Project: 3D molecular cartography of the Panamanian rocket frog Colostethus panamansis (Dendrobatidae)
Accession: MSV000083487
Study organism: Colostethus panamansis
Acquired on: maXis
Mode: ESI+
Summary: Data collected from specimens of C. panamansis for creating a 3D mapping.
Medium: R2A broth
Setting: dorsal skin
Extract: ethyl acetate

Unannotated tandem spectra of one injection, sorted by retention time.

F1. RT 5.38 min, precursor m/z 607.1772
	98.992 : 7%
	109.036 : 7%
	110.080 : 5%
	127.044 : 6%
	130.114 : 6%
	176.077 : 5%
	225.034 : 11%
	247.017 : 8%
	283.046 : 6%
	365.124 : 8%
	385.085 : 23%
	421.318 : 6%
	427.099 : 17%
	428.095 : 5%
	445.110 : 100%
	446.110 : 12%
	589.167 : 6%
	607.180 : 31%

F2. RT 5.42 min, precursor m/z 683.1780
	98.997 : 11%
	127.051 : 48%
	207.025 : 26%
	225.035 : 100%
	226.038 : 14%
	243.046 : 59%
	243.745 : 6%
	244.046 : 8%
	245.044 : 12%
	261.063 : 21%
	354.020 : 7%
	362.246 : 6%
	389.024 : 8%
	405.108 : 12%
	406.117 : 8%
	472.106 : 7%
	541.802 : 6%
	622.077 : 7%

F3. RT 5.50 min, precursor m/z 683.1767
	98.991 : 30%
	110.046 : 9%
	127.050 : 70%
	128.051 : 12%
	207.024 : 9%
	225.036 : 100%
	226.040 : 11%
	227.039 : 6%
	243.048 : 79%
	244.052 : 15%
	257.950 : 6%
	260.097 : 7%
	261.058 : 26%
	262.056 : 6%
	359.099 : 7%
	405.117 : 29%
	406.125 : 14%
	622.082 : 6%

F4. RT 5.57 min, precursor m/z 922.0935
	185.062 : 6%
	187.128 : 8%
	204.109 : 7%
	207.019 : 8%
	300.147 : 6%
	439.832 : 7%
	480.843 : 6%
	516.806 : 6%
	567.062 : 7%
	576.926 : 9%
	581.119 : 7%
	607.175 : 11%
	617.093 : 10%
	641.130 : 6%
	652.259 : 7%
	727.130 : 10%
	896.169 : 7%
	922.089 : 100%

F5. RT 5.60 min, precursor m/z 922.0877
	173.042 : 7%
	187.125 : 6%
	188.080 : 7%
	226.087 : 8%
	244.049 : 11%
	290.152 : 6%
	317.020 : 6%
	344.963 : 6%
	345.186 : 6%
	391.844 : 8%
	394.861 : 7%
	454.874 : 9%
	504.099 : 9%
	581.080 : 6%
	607.167 : 9%
	629.163 : 25%
	719.546 : 7%
	922.090 : 100%

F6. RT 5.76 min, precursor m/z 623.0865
	287.972 : 5%
	289.966 : 6%
	329.986 : 5%
	331.982 : 10%
	351.991 : 10%
	353.989 : 6%
	394.004 : 23%
	412.016 : 5%
	414.013 : 16%
	416.010 : 12%
	456.026 : 19%
	458.023 : 7%
	476.034 : 21%
	478.032 : 37%
	540.053 : 95%
	541.056 : 11%
	558.065 : 33%
	623.085 : 100%

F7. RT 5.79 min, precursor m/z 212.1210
	125.081 : 100%
	126.086 : 6%
	128.031 : 5%
	130.989 : 5%
	148.955 : 7%
	152.138 : 6%
	152.177 : 6%
	153.079 : 18%
	162.927 : 6%
	166.958 : 6%
	167.027 : 8%
	182.924 : 6%
	186.092 : 6%
	195.092 : 31%
	196.100 : 5%

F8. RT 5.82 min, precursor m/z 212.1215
	95.069 : 8%
	117.998 : 6%
	121.976 : 6%
	125.081 : 100%
	126.084 : 6%
	153.078 : 10%
	154.088 : 6%
	166.957 : 7%
	168.072 : 5%
	168.942 : 5%
	170.104 : 8%
	185.943 : 6%
	185.974 : 5%
	193.108 : 5%
	194.133 : 6%
	195.093 : 53%
	197.089 : 5%
	202.985 : 6%

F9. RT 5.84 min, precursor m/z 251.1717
	95.068 : 5%
	110.080 : 100%
	111.080 : 9%
	122.079 : 6%
	138.078 : 3%
	166.073 : 8%
	177.093 : 3%
	178.147 : 39%
	179.149 : 7%
	190.152 : 5%
	203.135 : 3%
	205.156 : 4%
	206.149 : 4%
	223.171 : 13%
	224.174 : 3%
	233.160 : 3%
	234.141 : 9%
	251.170 : 32%

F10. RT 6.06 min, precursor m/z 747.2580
	98.993 : 14%
	109.037 : 4%
	112.067 : 6%
	127.049 : 60%
	128.054 : 5%
	141.007 : 5%
	171.021 : 5%
	207.021 : 12%
	207.042 : 12%
	225.035 : 100%
	243.051 : 59%
	261.060 : 14%
	277.111 : 4%
	318.059 : 6%
	405.115 : 35%
	443.070 : 5%
	536.622 : 5%
	572.327 : 5%

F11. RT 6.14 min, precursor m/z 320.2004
	107.057 : 10%
	110.073 : 6%
	122.003 : 5%
	127.098 : 6%
	136.089 : 14%
	155.076 : 5%
	155.093 : 6%
	155.117 : 5%
	188.118 : 8%
	216.123 : 11%
	233.148 : 49%
	234.157 : 10%
	260.160 : 9%
	261.146 : 100%
	262.156 : 9%
	303.169 : 5%
	304.181 : 8%
	320.202 : 32%

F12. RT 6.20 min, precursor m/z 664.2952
	102.066 : 35%
	130.064 : 11%
	195.096 : 23%
	213.102 : 30%
	231.116 : 86%
	241.105 : 100%
	259.115 : 73%
	260.111 : 9%
	277.124 : 17%
	306.135 : 9%
	352.149 : 22%
	370.158 : 42%
	388.167 : 29%
	406.186 : 10%
	499.219 : 9%
	517.222 : 14%
	622.084 : 21%
	664.291 : 13%

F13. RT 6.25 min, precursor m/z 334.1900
	102.064 : 30%
	107.093 : 7%
	116.046 : 6%
	129.077 : 6%
	138.064 : 7%
	142.037 : 6%
	149.049 : 8%
	149.074 : 13%
	167.100 : 10%
	168.080 : 8%
	173.143 : 100%
	174.145 : 11%
	214.111 : 7%
	231.124 : 10%
	260.974 : 7%
	270.135 : 7%
	288.116 : 6%
	317.090 : 8%

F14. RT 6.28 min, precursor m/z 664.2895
	102.062 : 24%
	148.073 : 24%
	167.093 : 14%
	195.092 : 23%
	213.105 : 36%
	231.116 : 40%
	241.105 : 94%
	242.104 : 12%
	259.116 : 100%
	260.121 : 16%
	277.133 : 9%
	342.159 : 8%
	352.144 : 16%
	370.162 : 27%
	388.172 : 34%
	406.190 : 7%
	499.226 : 9%
	517.225 : 8%

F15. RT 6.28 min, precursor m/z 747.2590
	98.993 : 15%
	99.052 : 2%
	109.037 : 6%
	127.050 : 48%
	128.050 : 3%
	145.059 : 2%
	159.006 : 2%
	185.058 : 3%
	207.026 : 17%
	225.037 : 100%
	226.047 : 4%
	243.048 : 60%
	244.050 : 6%
	261.060 : 5%
	405.115 : 26%
	406.112 : 5%
	406.136 : 5%
	423.132 : 5%

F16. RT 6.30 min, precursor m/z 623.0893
	289.967 : 6%
	290.954 : 5%
	331.984 : 12%
	351.991 : 8%
	353.987 : 5%
	394.006 : 23%
	414.013 : 12%
	416.011 : 14%
	456.027 : 19%
	458.024 : 6%
	476.036 : 20%
	478.031 : 37%
	479.026 : 5%
	540.054 : 90%
	541.057 : 10%
	558.066 : 30%
	559.070 : 4%
	623.086 : 100%

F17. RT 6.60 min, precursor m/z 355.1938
	117.055 : 4%
	155.094 : 100%
	156.098 : 12%
	157.106 : 5%
	165.112 : 6%
	172.956 : 5%
	173.106 : 7%
	201.104 : 32%
	229.071 : 5%
	232.031 : 4%
	245.195 : 4%
	247.085 : 8%
	262.947 : 5%
	275.075 : 6%
	309.029 : 4%
	330.122 : 5%
	338.206 : 4%
	349.082 : 5%

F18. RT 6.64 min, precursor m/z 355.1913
	101.972 : 7%
	128.087 : 7%
	136.089 : 11%
	136.949 : 6%
	150.031 : 6%
	155.095 : 100%
	156.090 : 12%
	178.055 : 6%
	190.955 : 6%
	201.103 : 83%
	202.098 : 11%
	202.120 : 6%
	203.110 : 6%
	209.030 : 7%
	213.140 : 6%
	291.014 : 6%
	293.099 : 5%
	320.977 : 5%

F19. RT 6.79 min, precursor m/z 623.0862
	289.969 : 6%
	291.966 : 4%
	331.985 : 10%
	351.991 : 7%
	353.988 : 4%
	374.000 : 4%
	394.005 : 18%
	414.013 : 11%
	416.011 : 10%
	456.028 : 14%
	458.025 : 4%
	476.038 : 18%
	478.033 : 32%
	479.030 : 4%
	540.055 : 81%
	541.057 : 10%
	558.068 : 28%
	623.089 : 100%

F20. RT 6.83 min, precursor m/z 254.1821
	125.081 : 10%
	130.005 : 3%
	154.084 : 6%
	155.096 : 11%
	161.946 : 4%
	162.982 : 3%
	164.074 : 3%
	167.134 : 10%
	183.079 : 3%
	194.148 : 5%
	195.130 : 100%
	196.133 : 12%
	210.139 : 3%
	254.184 : 16%

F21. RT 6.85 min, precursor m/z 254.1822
	98.067 : 11%
	99.074 : 2%
	122.101 : 4%
	125.082 : 10%
	126.086 : 2%
	137.993 : 2%
	155.092 : 3%
	164.129 : 2%
	166.154 : 3%
	167.131 : 35%
	168.132 : 3%
	194.140 : 8%
	195.130 : 100%
	195.185 : 2%
	196.132 : 19%
	197.136 : 2%
	212.158 : 3%
	237.169 : 3%

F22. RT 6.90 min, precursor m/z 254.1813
	125.081 : 21%
	155.096 : 5%
	167.133 : 23%
	168.134 : 2%
	194.144 : 6%
	195.130 : 100%
	196.132 : 11%
	209.159 : 2%
	237.149 : 4%
	254.184 : 8%

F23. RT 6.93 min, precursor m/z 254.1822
	98.070 : 5%
	122.105 : 3%
	125.081 : 15%
	154.090 : 4%
	167.134 : 23%
	168.132 : 3%
	194.147 : 3%
	195.129 : 100%
	196.131 : 10%
	254.181 : 12%

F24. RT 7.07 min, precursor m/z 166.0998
	98.103 : 8%
	101.970 : 6%
	103.063 : 85%
	104.074 : 8%
	107.054 : 4%
	119.075 : 6%
	120.091 : 100%
	121.093 : 12%
	151.033 : 15%

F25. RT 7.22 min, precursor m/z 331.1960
	103.065 : 5%
	107.055 : 5%
	120.091 : 100%
	121.100 : 13%
	121.130 : 7%
	149.075 : 8%
	155.129 : 5%
	166.095 : 15%
	176.953 : 5%
	190.087 : 6%
	201.131 : 4%
	222.087 : 6%
	294.092 : 4%

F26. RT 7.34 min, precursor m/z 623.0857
	269.960 : 6%
	289.968 : 8%
	291.964 : 5%
	331.983 : 11%
	351.991 : 10%
	353.985 : 5%
	394.005 : 24%
	414.011 : 16%
	416.009 : 15%
	456.027 : 19%
	458.024 : 6%
	476.035 : 22%
	478.031 : 37%
	479.026 : 5%
	540.054 : 94%
	541.056 : 12%
	558.066 : 31%
	623.087 : 100%

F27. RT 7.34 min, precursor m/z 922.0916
	132.111 : 6%
	155.099 : 7%
	166.099 : 13%
	395.981 : 5%
	488.048 : 7%
	534.753 : 6%
	542.893 : 4%
	742.766 : 5%
	774.061 : 6%
	922.091 : 100%

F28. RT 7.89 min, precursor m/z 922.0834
	155.096 : 10%
	276.179 : 6%
	348.200 : 5%
	379.877 : 7%
	465.876 : 6%
	493.845 : 8%
	509.374 : 8%
	524.168 : 7%
	543.192 : 6%
	575.767 : 8%
	579.112 : 7%
	613.986 : 6%
	617.047 : 7%
	683.141 : 5%
	922.091 : 100%

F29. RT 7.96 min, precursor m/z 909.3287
	98.990 : 11%
	99.043 : 7%
	109.034 : 8%
	127.050 : 12%
	201.139 : 11%
	207.025 : 13%
	208.031 : 7%
	225.037 : 100%
	226.039 : 13%
	243.048 : 77%
	244.047 : 7%
	253.102 : 8%
	261.062 : 15%
	335.939 : 7%
	405.115 : 68%
	406.121 : 7%
	423.128 : 11%
	445.831 : 7%

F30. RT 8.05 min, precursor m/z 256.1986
	98.070 : 20%
	98.904 : 8%
	108.053 : 7%
	113.094 : 9%
	114.099 : 7%
	124.120 : 6%
	127.102 : 15%
	152.117 : 7%
	155.097 : 8%
	166.966 : 8%
	169.145 : 83%
	197.145 : 100%
	198.150 : 18%
	203.054 : 8%
	204.958 : 9%
	225.914 : 6%
	239.185 : 9%
	240.982 : 7%

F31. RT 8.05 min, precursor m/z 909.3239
	98.991 : 14%
	127.051 : 8%
	171.020 : 6%
	176.076 : 7%
	207.026 : 25%
	208.028 : 6%
	225.035 : 100%
	226.040 : 7%
	243.046 : 80%
	245.050 : 8%
	252.087 : 5%
	253.004 : 5%
	261.061 : 26%
	277.109 : 7%
	405.113 : 71%
	406.128 : 16%
	423.119 : 24%
	561.913 : 5%

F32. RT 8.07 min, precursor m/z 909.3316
	98.995 : 6%
	109.034 : 5%
	127.051 : 31%
	129.058 : 5%
	145.063 : 5%
	207.026 : 10%
	225.036 : 88%
	238.118 : 5%
	243.048 : 100%
	261.056 : 32%
	405.113 : 53%
	423.125 : 16%
	514.967 : 5%
	563.801 : 4%
	567.164 : 5%
	585.203 : 5%
	707.208 : 4%
	762.372 : 4%

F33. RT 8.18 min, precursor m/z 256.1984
	97.087 : 3%
	98.069 : 16%
	99.102 : 7%
	111.107 : 3%
	114.054 : 3%
	124.117 : 3%
	127.097 : 3%
	152.120 : 23%
	169.148 : 53%
	170.150 : 8%
	195.130 : 4%
	196.133 : 3%
	197.144 : 100%
	198.149 : 13%
	199.151 : 7%
	239.166 : 7%
	244.154 : 3%
	256.200 : 37%

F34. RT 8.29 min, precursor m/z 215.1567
	98.069 : 7%
	107.078 : 5%
	109.083 : 8%
	110.080 : 5%
	125.082 : 100%
	126.084 : 15%
	127.095 : 5%
	131.062 : 5%
	133.085 : 5%
	153.077 : 5%
	157.099 : 7%
	158.099 : 15%
	166.957 : 6%
	173.120 : 18%
	174.123 : 8%
	188.043 : 4%
	195.094 : 8%
	198.118 : 13%

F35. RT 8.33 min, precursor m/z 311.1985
	95.073 : 12%
	110.081 : 100%
	111.082 : 20%
	120.090 : 20%
	128.123 : 10%
	136.090 : 7%
	152.095 : 14%
	156.092 : 69%
	157.093 : 8%
	163.137 : 8%
	166.107 : 7%
	180.107 : 37%
	180.141 : 8%
	181.106 : 7%
	204.109 : 8%
	225.180 : 11%
	254.215 : 17%
	285.152 : 8%

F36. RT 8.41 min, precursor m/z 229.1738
	98.063 : 5%
	116.078 : 11%
	121.088 : 6%
	122.093 : 5%
	125.078 : 15%
	137.118 : 100%
	138.124 : 16%
	141.075 : 5%
	164.088 : 5%
	166.096 : 5%
	181.114 : 73%
	182.118 : 23%
	183.129 : 77%
	184.133 : 4%
	209.107 : 9%
	210.112 : 8%
	211.110 : 6%
	214.161 : 4%

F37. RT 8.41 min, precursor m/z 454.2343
	127.099 : 30%
	136.084 : 24%
	153.150 : 16%
	155.093 : 29%
	165.118 : 16%
	169.075 : 14%
	181.115 : 29%
	183.090 : 13%
	187.123 : 30%
	188.093 : 16%
	189.104 : 34%
	199.125 : 16%
	209.111 : 100%
	227.124 : 87%
	229.139 : 52%
	229.179 : 14%
	237.108 : 14%
	266.141 : 16%

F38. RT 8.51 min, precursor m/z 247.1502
	125.082 : 10%
	127.098 : 6%
	130.077 : 28%
	130.098 : 8%
	132.056 : 17%
	132.112 : 24%
	133.118 : 8%
	146.065 : 7%
	155.131 : 27%
	158.073 : 100%
	159.080 : 12%
	162.157 : 7%
	181.111 : 7%
	184.114 : 16%
	201.123 : 21%
	201.142 : 34%
	202.136 : 7%
	204.084 : 12%

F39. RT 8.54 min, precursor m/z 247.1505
	130.078 : 32%
	132.101 : 11%
	136.126 : 8%
	141.076 : 58%
	142.081 : 30%
	144.095 : 8%
	151.071 : 8%
	154.155 : 10%
	155.129 : 23%
	158.076 : 21%
	159.084 : 11%
	169.110 : 33%
	170.116 : 17%
	181.107 : 10%
	197.108 : 100%
	201.135 : 28%
	202.120 : 9%
	202.143 : 25%

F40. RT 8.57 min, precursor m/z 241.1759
	109.060 : 4%
	109.081 : 8%
	129.076 : 5%
	133.090 : 4%
	134.106 : 12%
	141.079 : 12%
	150.072 : 4%
	151.136 : 20%
	151.185 : 5%
	152.137 : 6%
	155.091 : 6%
	156.099 : 6%
	163.001 : 4%
	181.117 : 5%
	195.165 : 11%
	197.120 : 5%
	197.146 : 100%
	198.152 : 5%

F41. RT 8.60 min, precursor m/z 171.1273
	99.085 : 6%
	113.046 : 9%
	114.071 : 4%
	115.062 : 19%
	115.104 : 9%
	116.067 : 4%
	117.065 : 4%
	123.064 : 4%
	142.081 : 17%
	168.079 : 15%
	169.090 : 100%

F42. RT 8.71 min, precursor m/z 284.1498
	99.063 : 9%
	110.057 : 6%
	116.081 : 50%
	127.094 : 5%
	138.105 : 8%
	140.085 : 7%
	140.129 : 5%
	141.082 : 10%
	142.088 : 5%
	155.124 : 9%
	168.113 : 6%
	169.076 : 11%
	173.107 : 26%
	183.127 : 100%
	184.130 : 8%
	187.106 : 6%
	219.124 : 6%
	237.134 : 6%

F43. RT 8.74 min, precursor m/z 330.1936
	102.067 : 19%
	120.074 : 22%
	126.102 : 9%
	136.086 : 67%
	155.132 : 7%
	155.169 : 11%
	177.124 : 8%
	182.100 : 12%
	183.128 : 100%
	184.120 : 10%
	185.179 : 9%
	204.094 : 8%
	212.138 : 9%
	213.158 : 8%
	216.068 : 9%
	221.147 : 9%
	229.168 : 21%
	301.137 : 8%

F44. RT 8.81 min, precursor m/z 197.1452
	98.054 : 8%
	98.071 : 12%
	100.084 : 8%
	122.095 : 4%
	124.124 : 29%
	127.093 : 7%
	137.079 : 4%
	141.149 : 10%
	152.116 : 7%
	153.084 : 6%
	154.086 : 100%
	155.091 : 6%
	169.149 : 24%
	180.118 : 8%
	181.075 : 4%
	182.098 : 10%
	195.117 : 4%
	197.145 : 64%

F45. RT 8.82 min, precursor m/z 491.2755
	104.062 : 65%
	116.081 : 58%
	120.092 : 67%
	197.146 : 35%
	201.122 : 40%
	217.152 : 91%
	220.117 : 26%
	227.164 : 34%
	229.118 : 45%
	238.127 : 58%
	245.151 : 82%
	261.141 : 41%
	263.163 : 74%
	264.110 : 41%
	265.139 : 100%
	360.224 : 26%
	376.201 : 86%
	377.200 : 27%

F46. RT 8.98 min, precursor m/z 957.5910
	198.140 : 5%
	217.138 : 10%
	226.137 : 13%
	314.198 : 100%
	315.202 : 20%
	406.246 : 8%
	408.295 : 4%
	434.240 : 24%
	435.246 : 5%
	436.293 : 10%
	437.298 : 5%
	524.354 : 10%
	531.300 : 11%
	532.309 : 6%
	616.396 : 8%
	617.405 : 4%
	644.399 : 22%
	645.395 : 6%

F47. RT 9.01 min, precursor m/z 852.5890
	136.088 : 2%
	159.107 : 1%
	169.113 : 2%
	213.141 : 2%
	322.162 : 2%
	331.175 : 2%
	399.137 : 2%
	399.222 : 2%
	419.237 : 1%
	434.236 : 2%
	469.241 : 1%
	494.255 : 2%
	528.234 : 1%
	553.302 : 2%
	579.295 : 2%
	850.410 : 1%
	850.567 : 8%
	852.583 : 100%

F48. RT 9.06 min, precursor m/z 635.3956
	116.081 : 3%
	126.066 : 4%
	173.106 : 3%
	181.112 : 4%
	183.165 : 3%
	195.131 : 4%
	209.114 : 3%
	211.165 : 4%
	217.137 : 41%
	218.138 : 6%
	268.188 : 3%
	294.204 : 4%
	296.186 : 9%
	314.198 : 100%
	315.206 : 17%
	391.270 : 4%
	419.263 : 7%
	427.287 : 4%

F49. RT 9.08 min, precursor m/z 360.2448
	96.049 : 4%
	98.068 : 7%
	116.079 : 13%
	132.111 : 8%
	138.102 : 6%
	142.097 : 9%
	149.072 : 4%
	155.134 : 18%
	156.111 : 5%
	167.056 : 5%
	167.096 : 11%
	170.128 : 11%
	181.112 : 4%
	184.114 : 19%
	197.149 : 4%
	201.141 : 100%
	202.147 : 6%
	229.142 : 6%

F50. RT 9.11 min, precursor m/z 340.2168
	116.081 : 13%
	130.072 : 4%
	132.112 : 6%
	136.073 : 5%
	157.032 : 4%
	163.045 : 5%
	164.074 : 3%
	181.112 : 100%
	182.120 : 13%
	185.041 : 3%
	185.109 : 4%
	191.107 : 4%
	197.147 : 16%
	198.158 : 4%
	209.110 : 37%
	210.110 : 5%
	229.173 : 10%
	230.183 : 4%

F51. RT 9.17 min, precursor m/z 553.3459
	116.079 : 2%
	133.071 : 6%
	181.110 : 2%
	183.125 : 4%
	197.140 : 4%
	209.108 : 4%
	212.121 : 2%
	213.106 : 16%
	214.069 : 10%
	214.109 : 2%
	215.073 : 3%
	230.132 : 100%
	231.135 : 9%
	311.130 : 31%
	312.136 : 6%
	313.124 : 3%

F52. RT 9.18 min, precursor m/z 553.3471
	116.081 : 3%
	133.072 : 4%
	167.090 : 3%
	183.127 : 6%
	197.144 : 3%
	211.161 : 3%
	212.121 : 3%
	213.104 : 13%
	214.067 : 7%
	214.105 : 3%
	230.134 : 100%
	231.137 : 8%
	245.138 : 3%
	311.129 : 21%
	312.132 : 5%
	313.134 : 2%
	324.178 : 3%
	343.224 : 3%

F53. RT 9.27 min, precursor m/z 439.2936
	116.080 : 100%
	117.083 : 21%
	118.041 : 8%
	125.029 : 6%
	180.062 : 6%
	183.127 : 80%
	184.131 : 13%
	197.146 : 30%
	209.055 : 9%
	210.202 : 7%
	211.154 : 6%
	212.164 : 11%
	213.142 : 9%
	215.158 : 14%
	229.175 : 17%
	249.182 : 6%
	335.218 : 6%
	360.896 : 6%

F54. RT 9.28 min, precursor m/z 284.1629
	113.048 : 7%
	130.076 : 100%
	131.083 : 14%
	138.034 : 8%
	141.112 : 6%
	154.088 : 6%
	155.122 : 8%
	159.113 : 7%
	161.090 : 10%
	168.964 : 8%
	169.107 : 7%
	171.927 : 9%
	203.072 : 7%
	208.160 : 7%
	209.107 : 8%
	212.100 : 7%
	217.201 : 6%
	219.089 : 7%

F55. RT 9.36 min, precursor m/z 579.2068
	127.096 : 9%
	151.044 : 10%
	158.025 : 9%
	167.078 : 10%
	173.108 : 11%
	173.147 : 15%
	186.105 : 10%
	212.122 : 9%
	277.115 : 12%
	293.170 : 15%
	297.160 : 11%
	299.159 : 13%
	301.100 : 100%
	302.101 : 19%
	309.138 : 12%
	394.185 : 10%
	477.789 : 10%
	516.341 : 12%

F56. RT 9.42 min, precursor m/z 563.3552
	116.079 : 3%
	138.063 : 5%
	196.109 : 13%
	231.132 : 2%
	293.173 : 100%
	294.173 : 17%
	295.180 : 3%
	296.180 : 4%

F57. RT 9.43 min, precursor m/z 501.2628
	102.062 : 35%
	129.074 : 13%
	130.062 : 55%
	148.071 : 37%
	167.097 : 25%
	195.094 : 22%
	197.143 : 100%
	223.087 : 12%
	225.139 : 54%
	241.103 : 92%
	242.105 : 21%
	243.110 : 14%
	259.111 : 75%
	260.124 : 19%
	279.156 : 16%
	280.180 : 21%
	281.167 : 14%
	293.173 : 24%

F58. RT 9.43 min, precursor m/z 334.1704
	105.991 : 6%
	120.091 : 100%
	120.136 : 6%
	121.102 : 8%
	123.133 : 6%
	146.074 : 7%
	149.067 : 14%
	166.097 : 10%
	168.071 : 12%
	186.108 : 14%
	187.093 : 7%
	191.091 : 6%
	192.105 : 6%
	206.103 : 6%
	225.066 : 8%
	231.130 : 21%
	232.136 : 7%
	317.080 : 6%

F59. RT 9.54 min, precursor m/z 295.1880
	103.065 : 6%
	112.084 : 7%
	125.116 : 6%
	128.964 : 7%
	154.099 : 5%
	180.051 : 8%
	180.121 : 6%
	182.092 : 64%
	183.098 : 10%
	189.158 : 5%
	190.076 : 5%
	196.111 : 11%
	224.094 : 6%
	243.158 : 8%
	247.138 : 8%
	277.191 : 5%
	293.170 : 7%
	295.191 : 100%

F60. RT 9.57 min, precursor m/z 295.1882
	125.034 : 6%
	146.078 : 6%
	161.069 : 5%
	163.101 : 9%
	165.056 : 5%
	167.093 : 5%
	177.122 : 6%
	182.094 : 67%
	183.099 : 9%
	196.110 : 34%
	197.119 : 9%
	198.111 : 6%
	198.147 : 5%
	235.113 : 5%
	249.172 : 6%
	251.124 : 5%
	276.152 : 5%
	295.188 : 100%

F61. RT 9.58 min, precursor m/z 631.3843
	166.100 : 3%
	182.091 : 7%
	188.085 : 6%
	196.113 : 15%
	204.080 : 6%
	205.117 : 6%
	269.164 : 3%
	295.189 : 47%
	296.193 : 10%
	299.129 : 4%
	316.150 : 8%
	356.139 : 4%
	357.179 : 3%
	359.187 : 100%
	360.188 : 21%
	361.135 : 4%
	386.224 : 3%
	436.152 : 3%

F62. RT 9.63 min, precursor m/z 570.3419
	111.080 : 3%
	126.066 : 6%
	167.133 : 5%
	183.124 : 6%
	195.130 : 6%
	198.201 : 3%
	229.172 : 4%
	263.161 : 100%
	264.165 : 18%
	265.217 : 8%
	295.191 : 12%
	297.187 : 7%
	308.183 : 10%
	309.161 : 4%
	314.218 : 4%
	341.194 : 4%
	360.223 : 89%
	361.227 : 26%

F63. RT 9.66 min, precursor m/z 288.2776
	97.109 : 5%
	121.112 : 8%
	128.115 : 5%
	145.116 : 6%
	147.071 : 6%
	160.056 : 4%
	181.084 : 4%
	189.105 : 5%
	189.182 : 4%
	207.196 : 5%
	208.071 : 4%
	210.236 : 6%
	216.102 : 4%
	227.196 : 6%
	228.251 : 100%
	229.257 : 28%
	251.128 : 4%
	278.140 : 4%

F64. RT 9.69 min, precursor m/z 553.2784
	112.082 : 4%
	120.090 : 28%
	144.072 : 4%
	166.102 : 100%
	167.105 : 16%
	172.130 : 5%
	186.112 : 5%
	214.128 : 4%
	216.089 : 4%
	229.046 : 6%
	231.129 : 56%
	232.136 : 6%
	241.141 : 5%
	277.140 : 36%
	278.151 : 7%
	282.306 : 6%
	295.193 : 6%
	337.124 : 4%

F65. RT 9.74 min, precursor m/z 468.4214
	118.098 : 8%
	129.117 : 6%
	144.084 : 7%
	147.126 : 7%
	183.070 : 10%
	184.223 : 10%
	196.098 : 7%
	225.179 : 23%
	244.173 : 6%
	246.141 : 8%
	252.180 : 7%
	258.129 : 9%
	288.942 : 7%
	292.129 : 6%
	293.261 : 7%
	294.061 : 8%
	408.394 : 100%
	409.402 : 31%

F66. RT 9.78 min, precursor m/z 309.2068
	98.066 : 8%
	99.073 : 7%
	120.094 : 7%
	134.084 : 7%
	154.052 : 14%
	154.096 : 14%
	165.084 : 7%
	173.113 : 7%
	177.120 : 6%
	184.101 : 7%
	192.131 : 6%
	193.131 : 6%
	196.112 : 100%
	197.116 : 12%
	219.136 : 7%
	293.088 : 7%
	307.178 : 7%
	309.205 : 75%

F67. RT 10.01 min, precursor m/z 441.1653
	107.095 : 4%
	136.076 : 5%
	152.077 : 5%
	159.021 : 6%
	169.111 : 32%
	174.834 : 5%
	183.128 : 5%
	185.085 : 9%
	196.121 : 5%
	204.135 : 4%
	214.123 : 4%
	220.111 : 5%
	241.110 : 5%
	253.060 : 6%
	259.154 : 4%
	260.117 : 22%
	305.139 : 100%
	306.140 : 14%

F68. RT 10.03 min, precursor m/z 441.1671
	129.001 : 7%
	153.085 : 7%
	159.022 : 11%
	164.936 : 7%
	169.113 : 33%
	170.111 : 9%
	195.163 : 11%
	207.052 : 7%
	217.003 : 8%
	233.135 : 7%
	234.093 : 8%
	254.097 : 7%
	260.115 : 12%
	267.096 : 7%
	305.138 : 100%
	306.155 : 14%
	312.196 : 7%
	331.122 : 10%

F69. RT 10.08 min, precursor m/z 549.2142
	146.078 : 13%
	156.125 : 12%
	187.170 : 10%
	188.090 : 30%
	206.052 : 8%
	215.147 : 10%
	217.000 : 60%
	248.112 : 9%
	277.290 : 9%
	300.082 : 100%
	301.082 : 12%
	317.121 : 8%
	347.138 : 10%
	372.112 : 11%
	372.168 : 9%
	454.142 : 8%
	494.047 : 9%
	503.202 : 22%

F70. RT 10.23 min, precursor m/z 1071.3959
	98.992 : 9%
	163.924 : 7%
	243.047 : 100%
	244.056 : 8%
	261.060 : 8%
	290.121 : 6%
	332.974 : 7%
	366.162 : 7%
	405.115 : 43%
	441.165 : 8%
	444.161 : 7%
	567.186 : 13%
	589.216 : 6%
	589.452 : 7%
	600.245 : 7%
	681.566 : 7%
	694.275 : 6%
	861.318 : 7%

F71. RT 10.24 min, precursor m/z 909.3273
	97.036 : 4%
	98.993 : 16%
	99.050 : 3%
	145.060 : 7%
	153.007 : 2%
	164.939 : 3%
	195.023 : 5%
	225.034 : 10%
	237.036 : 2%
	237.063 : 2%
	243.047 : 100%
	244.055 : 9%
	261.060 : 4%
	403.087 : 3%
	405.118 : 25%
	407.112 : 4%
	423.144 : 2%
	607.387 : 3%

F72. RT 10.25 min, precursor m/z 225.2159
	107.093 : 15%
	121.109 : 15%
	133.074 : 13%
	136.059 : 14%
	151.097 : 21%
	151.135 : 16%
	181.035 : 15%
	189.126 : 15%
	191.020 : 69%
	192.024 : 23%
	193.019 : 23%
	196.098 : 13%
	196.993 : 26%
	197.145 : 13%
	207.050 : 92%
	209.027 : 100%
	209.045 : 66%
	210.031 : 46%

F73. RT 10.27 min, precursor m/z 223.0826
	133.027 : 9%
	135.104 : 9%
	136.055 : 9%
	153.079 : 9%
	163.084 : 9%
	165.034 : 9%
	167.066 : 9%
	169.047 : 15%
	177.084 : 8%
	191.018 : 55%
	192.105 : 8%
	195.010 : 11%
	207.052 : 75%
	208.051 : 16%
	209.030 : 100%
	210.026 : 16%
	211.022 : 10%
	215.009 : 13%

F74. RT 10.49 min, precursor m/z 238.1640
	95.081 : 3%
	107.872 : 3%
	119.094 : 4%
	120.098 : 3%
	121.096 : 3%
	136.122 : 11%
	137.112 : 5%
	137.124 : 4%
	148.089 : 18%
	148.123 : 4%
	149.101 : 3%
	150.141 : 3%
	162.105 : 5%
	178.137 : 100%
	179.142 : 12%
	185.050 : 3%
	220.025 : 7%
	238.167 : 10%
